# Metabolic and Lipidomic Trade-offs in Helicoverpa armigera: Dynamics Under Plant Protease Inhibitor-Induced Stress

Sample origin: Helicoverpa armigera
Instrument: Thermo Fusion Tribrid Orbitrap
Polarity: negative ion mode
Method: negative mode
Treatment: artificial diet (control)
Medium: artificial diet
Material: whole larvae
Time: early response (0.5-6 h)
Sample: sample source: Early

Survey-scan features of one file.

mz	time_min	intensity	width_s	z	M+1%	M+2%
258.9157	0.07	8.6e4	13	-	-	-
618.7635	0.07	7.4e4	7	-	-	-
456.8610	0.07	3.4e4	21	-	-	-
482.7885	0.07	2.8e4	6	-	-	-
229.8741	0.07	2.4e4	8	-	-	-
754.7390	0.07	2.4e4	8	-	-	-
275.8796	0.07	2.3e4	10	-	-	-
308.8636	0.07	1.8e4	7	-	-	-
239.9029	0.07	1.7e4	10	-	-	-
602.7913	0.07	1.7e4	9	-	-	-
822.7268	0.07	1.2e4	8	-	-	-
316.8742	0.10	3.7e4	21	-	-	-
546.8392	0.15	1.4e4	27	-	-	-
744.7834	0.17	2.5e4	15	-	-	-
400.8562	0.23	1.3e4	25	-	-	-
656.8113	0.26	1.6e4	26	-	-	-
594.8532	0.26	8.9e3	20	-	-	-
802.8153	0.27	1.5e4	25	-	-	-
870.8030	0.27	8.9e3	18	-	-	-
328.8607	0.31	8.8e3	24	-	-	-
728.8111	0.32	1.3e4	31	-	-	-
238.9314	0.34	2.5e4	21	-	-	-
526.8757	0.34	1.7e4	17	-	-	-
226.9657	0.34	1.1e4	15	-	-	-
447.9090	0.34	8.7e3	20	-	-	-
362.9406	0.38	4.0e4	24	-	-	-
636.8275	0.38	8.5e3	21	-	-	-
724.8723	0.39	3.3e4	20	-	-	-
332.9215	0.39	1.1e4	22	-	-	-
572.8515	0.41	2.0e4	16	-	-	-
657.8883	0.41	8.8e3	22	1	40	-
514.8928	0.42	8.2e4	21	-	-	-
446.9055	0.42	7.7e4	22	-	-	-
469.9125	0.42	1.7e4	17	-	-	-
350.8427	0.42	1.4e4	23	-	-	-
648.8528	0.42	9.6e3	18	-	-	-
854.8303	0.42	9.3e3	9	-	-	-
312.8848	0.42	8.7e3	16	-	-	-
792.8597	0.44	1.8e4	18	-	-	-
714.8438	0.44	1.7e4	19	-	-	-
